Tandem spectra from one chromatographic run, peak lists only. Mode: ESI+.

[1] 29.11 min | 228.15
m/z 105.0691 intensidad 999 | m/z 119.0836 intensidad 819 | m/z 91.0522 intensidad 666 | m/z 131.0822 intensidad 624 | m/z 143.0817 intensidad 579 | m/z 133.0991 intensidad 557 | m/z 145.0972 intensidad 556 | m/z 91.0549 intensidad 541 | m/z 143.0851 intensidad 537 | m/z 157.0970 intensidad 523 | m/z 55.0542 intensidad 522 | m/z 129.0663 intensidad 505 | m/z 107.0818 intensidad 480 | m/z 128.0603 intensidad 479 | m/z 93.0673 intensidad 469 | m/z 81.0697 intensidad 468 | m/z 155.0835 intensidad 455 | m/z 105.0720 intensidad 448

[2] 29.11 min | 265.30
m/z 105.0677 intensidad 999 | m/z 159.1147 intensidad 883 | m/z 119.0851 intensidad 814 | m/z 105.0648 intensidad 801 | m/z 131.0838 intensidad 768 | m/z 57.0692 intensidad 722 | m/z 107.0847 intensidad 697 | m/z 157.0953 intensidad 690 | m/z 145.1006 intensidad 682 | m/z 143.0800 intensidad 653 | m/z 256.2986 intensidad 625 | m/z 131.0790 intensidad 613 | m/z 95.0839 intensidad 613 | m/z 171.1109 intensidad 612 | m/z 145.0955 intensidad 611 | m/z 157.0988 intensidad 593 | m/z 119.0805 intensidad 591 | m/z 69.0688 intensidad 586

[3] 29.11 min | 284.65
m/z 107.0862 intensidad 999 | m/z 81.0697 intensidad 983 | m/z 57.0681 intensidad 953 | m/z 119.0821 intensidad 953 | m/z 95.0825 intensidad 911 | m/z 161.1292 intensidad 794 | m/z 67.0525 intensidad 784 | m/z 129.0663 intensidad 774 | m/z 145.0989 intensidad 767 | m/z 121.0990 intensidad 745 | m/z 171.1127 intensidad 745 | m/z 105.0677 intensidad 727 | m/z 55.0532 intensidad 721 | m/z 281.1868 intensidad 707 | m/z 157.1005 intensidad 706 | m/z 60.0807 intensidad 700 | m/z 107.0804 intensidad 687 | m/z 143.0817 intensidad 687

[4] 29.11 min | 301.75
m/z 298.3412 intensidad 999 | m/z 131.0822 intensidad 972 | m/z 105.0663 intensidad 829 | m/z 119.0851 intensidad 776 | m/z 299.1929 intensidad 767 | m/z 159.1165 intensidad 763 | m/z 145.0989 intensidad 760 | m/z 133.0991 intensidad 734 | m/z 251.1753 intensidad 721 | m/z 131.0870 intensidad 719 | m/z 119.0821 intensidad 709 | m/z 169.1004 intensidad 695 | m/z 157.0988 intensidad 687 | m/z 197.1297 intensidad 680 | m/z 121.0974 intensidad 674 | m/z 145.0955 intensidad 666 | m/z 298.3460 intensidad 663 | m/z 107.0818 intensidad 661

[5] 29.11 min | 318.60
m/z 251.1753 intensidad 999 | m/z 312.3604 intensidad 877 | m/z 311.1953 intensidad 753 | m/z 119.0836 intensidad 744 | m/z 133.0991 intensidad 684 | m/z 313.2120 intensidad 677 | m/z 107.0818 intensidad 663 | m/z 209.1318 intensidad 661 | m/z 209.1358 intensidad 643 | m/z 157.0988 intensidad 606 | m/z 155.0817 intensidad 597 | m/z 171.1127 intensidad 587 | m/z 313.1772 intensidad 579 | m/z 209.1257 intensidad 573 | m/z 169.0967 intensidad 570 | m/z 181.0976 intensidad 539 | m/z 159.1147 intensidad 536 | m/z 251.1842 intensidad 533

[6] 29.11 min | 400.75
m/z 311.2919 intensidad 999 | m/z 373.2326 intensidad 848 | m/z 133.0974 intensidad 779 | m/z 311.2993 intensidad 720 | m/z 95.0825 intensidad 672 | m/z 171.1127 intensidad 672 | m/z 107.0847 intensidad 669 | m/z 109.0990 intensidad 600 | m/z 398.2238 intensidad 594 | m/z 119.0805 intensidad 575 | m/z 121.0990 intensidad 531 | m/z 159.1112 intensidad 503 | m/z 157.1023 intensidad 502 | m/z 123.1141 intensidad 500 | m/z 183.1133 intensidad 489 | m/z 105.0663 intensidad 483 | m/z 157.0988 intensidad 473 | m/z 119.0836 intensidad 460

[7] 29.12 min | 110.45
m/z 57.9337 intensidad 999 | m/z 59.9285 intensidad 348 | m/z 62.9277 intensidad 239 | m/z 72.9356 intensidad 214 | m/z 71.9284 intensidad 205 | m/z 58.0641 intensidad 184 | m/z 55.9338 intensidad 110 | m/z 59.0719 intensidad 87 | m/z 91.0536 intensidad 84 | m/z 98.9598 intensidad 84 | m/z 77.0370 intensidad 68 | m/z 64.9257 intensidad 55 | m/z 81.9354 intensidad 48 | m/z 51.0225 intensidad 46 | m/z 89.9397 intensidad 41 | m/z 67.9325 intensidad 38 | m/z 79.0524 intensidad 38 | m/z 65.0377 intensidad 38

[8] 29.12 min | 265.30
m/z 119.0821 intensidad 999 | m/z 159.1130 intensidad 927 | m/z 145.0973 intensidad 870 | m/z 105.0663 intensidad 793 | m/z 157.0989 intensidad 790 | m/z 131.0839 intensidad 727 | m/z 171.1165 intensidad 699 | m/z 133.0991 intensidad 662 | m/z 159.1183 intensidad 661 | m/z 155.0836 intensidad 651 | m/z 169.0986 intensidad 650 | m/z 107.0848 intensidad 644 | m/z 143.0835 intensidad 640 | m/z 129.0680 intensidad 605 | m/z 256.2987 intensidad 586 | m/z 81.0685 intensidad 579 | m/z 256.2942 intensidad 569 | m/z 109.1019 intensidad 563

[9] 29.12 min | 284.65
m/z 81.0697 intensidad 999 | m/z 119.0836 intensidad 898 | m/z 107.0833 intensidad 715 | m/z 109.1005 intensidad 678 | m/z 143.0818 intensidad 673 | m/z 145.1023 intensidad 665 | m/z 159.1148 intensidad 661 | m/z 169.1005 intensidad 654 | m/z 95.0853 intensidad 622 | m/z 105.0692 intensidad 622 | m/z 155.0836 intensidad 612 | m/z 157.0989 intensidad 606 | m/z 183.1134 intensidad 605 | m/z 157.1041 intensidad 584 | m/z 81.0672 intensidad 581 | m/z 281.1893 intensidad 573 | m/z 145.0990 intensidad 570 | m/z 121.0990 intensidad 561

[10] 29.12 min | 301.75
m/z 131.0855 intensidad 999 | m/z 251.1821 intensidad 912 | m/z 119.0821 intensidad 901 | m/z 145.0990 intensidad 896 | m/z 299.1979 intensidad 896 | m/z 105.0677 intensidad 891 | m/z 109.1005 intensidad 889 | m/z 119.0852 intensidad 805 | m/z 298.3462 intensidad 777 | m/z 298.3413 intensidad 775 | m/z 107.0862 intensidad 762 | m/z 107.0833 intensidad 761 | m/z 157.1006 intensidad 746 | m/z 299.2028 intensidad 730 | m/z 157.0954 intensidad 711 | m/z 171.1146 intensidad 691 | m/z 209.1339 intensidad 688 | m/z 295.2094 intensidad 686

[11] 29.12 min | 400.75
m/z 398.2240 intensidad 999 | m/z 109.1005 intensidad 722 | m/z 398.2184 intensidad 707 | m/z 145.0990 intensidad 655 | m/z 311.2920 intensidad 629 | m/z 133.0991 intensidad 539 | m/z 107.0833 intensidad 503 | m/z 121.0975 intensidad 477 | m/z 133.1024 intensidad 468 | m/z 159.1183 intensidad 468 | m/z 159.1148 intensidad 431 | m/z 119.0821 intensidad 426 | m/z 135.1134 intensidad 422 | m/z 119.0852 intensidad 401 | m/z 383.2476 intensidad 401 | m/z 311.2871 intensidad 397 | m/z 399.2220 intensidad 397 | m/z 135.0824 intensidad 392

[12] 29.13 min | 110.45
m/z 57.9337 intensidad 999 | m/z 59.9296 intensidad 300 | m/z 62.9277 intensidad 214 | m/z 71.9284 intensidad 211 | m/z 72.9356 intensidad 196 | m/z 58.0641 intensidad 175 | m/z 55.9327 intensidad 99 | m/z 77.0383 intensidad 83 | m/z 77.0358 intensidad 65 | m/z 98.9598 intensidad 63 | m/z 59.0719 intensidad 61 | m/z 91.0536 intensidad 55 | m/z 91.0509 intensidad 51 | m/z 79.0536 intensidad 45 | m/z 64.9257 intensidad 45 | m/z 89.9371 intensidad 44 | m/z 65.0366 intensidad 43 | m/z 55.0522 intensidad 38

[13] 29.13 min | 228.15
m/z 119.0836 intensidad 999 | m/z 105.0663 intensidad 926 | m/z 131.0839 intensidad 693 | m/z 91.0522 intensidad 687 | m/z 145.0990 intensidad 651 | m/z 55.0532 intensidad 645 | m/z 143.0851 intensidad 639 | m/z 107.0833 intensidad 610 | m/z 133.0991 intensidad 605 | m/z 155.0836 intensidad 595 | m/z 93.0673 intensidad 590 | m/z 81.0685 intensidad 582 | m/z 157.0989 intensidad 570 | m/z 129.0664 intensidad 551 | m/z 117.0669 intensidad 544 | m/z 128.0604 intensidad 520 | m/z 79.0524 intensidad 511 | m/z 142.0760 intensidad 482

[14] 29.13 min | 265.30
m/z 105.0692 intensidad 999 | m/z 171.1128 intensidad 932 | m/z 131.0839 intensidad 866 | m/z 157.1006 intensidad 864 | m/z 159.1130 intensidad 811 | m/z 145.0956 intensidad 700 | m/z 229.1973 intensidad 651 | m/z 81.0672 intensidad 630 | m/z 119.0852 intensidad 627 | m/z 133.0959 intensidad 611 | m/z 145.1006 intensidad 599 | m/z 143.0851 intensidad 590 | m/z 143.0818 intensidad 572 | m/z 107.0819 intensidad 569 | m/z 229.1931 intensidad 567 | m/z 107.0848 intensidad 563 | m/z 171.1183 intensidad 559 | m/z 199.1455 intensidad 540

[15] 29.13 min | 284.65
m/z 119.0836 intensidad 999 | m/z 159.1148 intensidad 872 | m/z 282.2190 intensidad 790 | m/z 281.1893 intensidad 775 | m/z 159.1113 intensidad 748 | m/z 107.0819 intensidad 746 | m/z 81.0672 intensidad 719 | m/z 107.0862 intensidad 693 | m/z 57.0682 intensidad 686 | m/z 121.0990 intensidad 683 | m/z 105.0692 intensidad 678 | m/z 183.1172 intensidad 654 | m/z 95.0826 intensidad 650 | m/z 143.0835 intensidad 645 | m/z 211.1466 intensidad 632 | m/z 119.0867 intensidad 629 | m/z 133.1007 intensidad 627 | m/z 157.0989 intensidad 624

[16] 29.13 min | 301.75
m/z 298.3413 intensidad 999 | m/z 145.1006 intensidad 975 | m/z 105.0706 intensidad 924 | m/z 119.0836 intensidad 796 | m/z 105.0677 intensidad 767 | m/z 298.3510 intensidad 760 | m/z 145.0973 intensidad 755 | m/z 133.0991 intensidad 747 | m/z 299.1979 intensidad 729 | m/z 171.1146 intensidad 695 | m/z 107.0833 intensidad 692 | m/z 131.0806 intensidad 669 | m/z 143.0835 intensidad 665 | m/z 297.1858 intensidad 657 | m/z 251.1732 intensidad 646 | m/z 133.0959 intensidad 625 | m/z 157.1006 intensidad 621 | m/z 159.1148 intensidad 615

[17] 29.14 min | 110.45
m/z 57.9336 intensidad 999 | m/z 59.9295 intensidad 402 | m/z 72.9356 intensidad 240 | m/z 62.9277 intensidad 230 | m/z 58.0641 intensidad 221 | m/z 71.9284 intensidad 203 | m/z 55.9338 intensidad 99 | m/z 59.0719 intensidad 97 | m/z 77.0382 intensidad 95 | m/z 91.0522 intensidad 95 | m/z 98.9598 intensidad 86 | m/z 64.9256 intensidad 68 | m/z 65.0365 intensidad 57 | m/z 79.0536 intensidad 50 | m/z 89.9370 intensidad 44 | m/z 105.0677 intensidad 40 | m/z 51.0225 intensidad 40 | m/z 61.9272 intensidad 39

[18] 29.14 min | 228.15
m/z 105.0691 intensidad 999 | m/z 119.0821 intensidad 903 | m/z 119.0851 intensidad 889 | m/z 143.0834 intensidad 699 | m/z 145.0989 intensidad 693 | m/z 91.0522 intensidad 624 | m/z 55.0532 intensidad 600 | m/z 157.0988 intensidad 598 | m/z 129.0680 intensidad 558 | m/z 131.0822 intensidad 555 | m/z 107.0833 intensidad 538 | m/z 159.1130 intensidad 531 | m/z 155.0835 intensidad 527 | m/z 171.1145 intensidad 515 | m/z 133.0991 intensidad 511 | m/z 145.1023 intensidad 478 | m/z 79.0536 intensidad 467 | m/z 159.1165 intensidad 465

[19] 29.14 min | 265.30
m/z 256.2986 intensidad 999 | m/z 159.1147 intensidad 982 | m/z 119.0836 intensidad 959 | m/z 143.0817 intensidad 917 | m/z 119.0805 intensidad 856 | m/z 131.0838 intensidad 819 | m/z 105.0691 intensidad 785 | m/z 157.1023 intensidad 725 | m/z 155.0817 intensidad 689 | m/z 133.0991 intensidad 663 | m/z 229.1951 intensidad 661 | m/z 199.1474 intensidad 654 | m/z 157.0970 intensidad 635 | m/z 169.0968 intensidad 625 | m/z 107.0833 intensidad 613 | m/z 171.1109 intensidad 605 | m/z 95.0839 intensidad 598 | m/z 145.0989 intensidad 585

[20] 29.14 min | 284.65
m/z 119.0836 intensidad 999 | m/z 57.0671 intensidad 911 | m/z 121.0974 intensidad 908 | m/z 161.1310 intensidad 892 | m/z 95.0825 intensidad 880 | m/z 105.0677 intensidad 869 | m/z 147.1132 intensidad 837 | m/z 107.0818 intensidad 832 | m/z 185.1288 intensidad 781 | m/z 121.1005 intensidad 777 | m/z 171.1182 intensidad 776 | m/z 157.0988 intensidad 715 | m/z 281.1892 intensidad 711 | m/z 155.0835 intensidad 689 | m/z 131.0838 intensidad 685 | m/z 157.1058 intensidad 683 | m/z 69.0677 intensidad 679 | m/z 282.2236 intensidad 679

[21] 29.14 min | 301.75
m/z 119.0851 intensidad 999 | m/z 299.2002 intensidad 989 | m/z 131.0838 intensidad 874 | m/z 145.1006 intensidad 872 | m/z 298.3460 intensidad 850 | m/z 121.0990 intensidad 802 | m/z 133.0991 intensidad 788 | m/z 145.0972 intensidad 743 | m/z 105.0677 intensidad 727 | m/z 159.1147 intensidad 708 | m/z 297.1856 intensidad 693 | m/z 209.1297 intensidad 691 | m/z 169.1022 intensidad 666 | m/z 299.1954 intensidad 666 | m/z 107.0833 intensidad 658 | m/z 133.1023 intensidad 655 | m/z 109.0623 intensidad 653 | m/z 173.1295 intensidad 643

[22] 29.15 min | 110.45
m/z 57.9336 intensidad 999 | m/z 59.9295 intensidad 316 | m/z 62.9288 intensidad 239 | m/z 71.9284 intensidad 216 | m/z 58.0641 intensidad 182 | m/z 72.9368 intensidad 181 | m/z 55.9327 intensidad 86 | m/z 77.0382 intensidad 78 | m/z 59.0729 intensidad 77 | m/z 98.9584 intensidad 74 | m/z 91.0535 intensidad 68 | m/z 77.0358 intensidad 65 | m/z 64.9256 intensidad 51 | m/z 89.9370 intensidad 46 | m/z 67.9336 intensidad 42 | m/z 83.9362 intensidad 41 | m/z 61.9272 intensidad 40 | m/z 79.0536 intensidad 39

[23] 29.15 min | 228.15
m/z 105.0691 intensidad 999 | m/z 119.0821 intensidad 975 | m/z 91.0535 intensidad 748 | m/z 157.0988 intensidad 677 | m/z 131.0838 intensidad 671 | m/z 145.0989 intensidad 646 | m/z 129.0680 intensidad 624 | m/z 143.0817 intensidad 599 | m/z 155.0835 intensidad 595 | m/z 133.0975 intensidad 575 | m/z 143.0851 intensidad 564 | m/z 55.0542 intensidad 553 | m/z 159.1147 intensidad 541 | m/z 81.0697 intensidad 525 | m/z 93.0686 intensidad 524 | m/z 128.0603 intensidad 519 | m/z 141.0686 intensidad 517 | m/z 107.0818 intensidad 507

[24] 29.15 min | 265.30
m/z 55.0532 intensidad 999 | m/z 105.0677 intensidad 937 | m/z 157.1006 intensidad 933 | m/z 256.2963 intensidad 932 | m/z 159.1130 intensidad 914 | m/z 119.0836 intensidad 898 | m/z 145.0972 intensidad 890 | m/z 131.0854 intensidad 886 | m/z 133.0958 intensidad 837 | m/z 131.0822 intensidad 769 | m/z 171.1145 intensidad 768 | m/z 256.3008 intensidad 753 | m/z 145.1006 intensidad 746 | m/z 133.0991 intensidad 738 | m/z 91.0522 intensidad 734 | m/z 107.0833 intensidad 734 | m/z 157.0953 intensidad 728 | m/z 105.0706 intensidad 724

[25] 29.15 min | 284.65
m/z 95.0853 intensidad 999 | m/z 57.0682 intensidad 816 | m/z 133.1007 intensidad 782 | m/z 81.0672 intensidad 734 | m/z 109.0975 intensidad 711 | m/z 131.0822 intensidad 684 | m/z 157.0970 intensidad 637 | m/z 107.0833 intensidad 609 | m/z 119.0821 intensidad 606 | m/z 119.0851 intensidad 582 | m/z 145.0972 intensidad 575 | m/z 155.0817 intensidad 557 | m/z 143.0851 intensidad 551 | m/z 105.0677 intensidad 542 | m/z 119.0790 intensidad 533 | m/z 121.0959 intensidad 533 | m/z 67.0513 intensidad 522 | m/z 121.1021 intensidad 509

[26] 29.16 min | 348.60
m/z 165.0466 intensidad 999 | m/z 331.2211 intensidad 984 | m/z 331.2160 intensidad 752 | m/z 331.2313 intensidad 650 | m/z 119.0851 intensidad 510 | m/z 107.0847 intensidad 506 | m/z 145.0989 intensidad 493 | m/z 133.1007 intensidad 473 | m/z 159.1147 intensidad 471 | m/z 121.0974 intensidad 467 | m/z 331.2109 intensidad 415 | m/z 133.0975 intensidad 414 | m/z 121.1005 intensidad 400 | m/z 341.2088 intensidad 399 | m/z 95.0839 intensidad 391 | m/z 109.0990 intensidad 388 | m/z 105.0691 intensidad 387 | m/z 109.0960 intensidad 370

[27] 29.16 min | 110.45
m/z 57.9337 intensidad 999 | m/z 59.9285 intensidad 338 | m/z 71.9273 intensidad 217 | m/z 62.9289 intensidad 212 | m/z 72.9357 intensidad 194 | m/z 58.0641 intensidad 191 | m/z 55.9338 intensidad 96 | m/z 59.0708 intensidad 91 | m/z 77.0371 intensidad 82 | m/z 98.9599 intensidad 81 | m/z 59.0730 intensidad 68 | m/z 91.0536 intensidad 54 | m/z 64.9257 intensidad 53 | m/z 67.9325 intensidad 48 | m/z 81.9367 intensidad 46 | m/z 89.9384 intensidad 45 | m/z 83.9363 intensidad 44 | m/z 61.9261 intensidad 43

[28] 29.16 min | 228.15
m/z 119.0837 intensidad 999 | m/z 105.0678 intensidad 945 | m/z 91.0523 intensidad 813 | m/z 143.0835 intensidad 651 | m/z 145.0990 intensidad 601 | m/z 107.0834 intensidad 558 | m/z 55.0522 intensidad 549 | m/z 157.0989 intensidad 536 | m/z 133.0992 intensidad 531 | m/z 81.0673 intensidad 530 | m/z 93.0674 intensidad 524 | m/z 129.0665 intensidad 502 | m/z 109.0990 intensidad 465 | m/z 159.1131 intensidad 430 | m/z 131.0807 intensidad 424 | m/z 95.0840 intensidad 422 | m/z 155.0836 intensidad 420 | m/z 79.0524 intensidad 415

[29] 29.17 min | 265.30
m/z 145.0990 intensidad 999 | m/z 105.0663 intensidad 827 | m/z 119.0852 intensidad 790 | m/z 157.0989 intensidad 755 | m/z 119.0822 intensidad 732 | m/z 131.0839 intensidad 684 | m/z 229.1932 intensidad 680 | m/z 171.1147 intensidad 675 | m/z 159.1166 intensidad 629 | m/z 256.3010 intensidad 627 | m/z 159.1131 intensidad 621 | m/z 169.1005 intensidad 618 | m/z 157.1024 intensidad 608 | m/z 129.0665 intensidad 598 | m/z 143.0818 intensidad 569 | m/z 256.2943 intensidad 566 | m/z 169.0969 intensidad 565 | m/z 107.0863 intensidad 564

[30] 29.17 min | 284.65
m/z 145.0990 intensidad 999 | m/z 107.0834 intensidad 931 | m/z 119.0837 intensidad 905 | m/z 95.0826 intensidad 826 | m/z 281.1965 intensidad 809 | m/z 109.0990 intensidad 759 | m/z 121.1006 intensidad 724 | m/z 157.0972 intensidad 691 | m/z 57.0693 intensidad 690 | m/z 119.0806 intensidad 679 | m/z 81.0685 intensidad 659 | m/z 131.0839 intensidad 624 | m/z 159.1149 intensidad 624 | m/z 105.0707 intensidad 622 | m/z 105.0678 intensidad 610 | m/z 55.0522 intensidad 605 | m/z 143.0818 intensidad 602 | m/z 281.1918 intensidad 565

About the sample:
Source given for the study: Water
Preparation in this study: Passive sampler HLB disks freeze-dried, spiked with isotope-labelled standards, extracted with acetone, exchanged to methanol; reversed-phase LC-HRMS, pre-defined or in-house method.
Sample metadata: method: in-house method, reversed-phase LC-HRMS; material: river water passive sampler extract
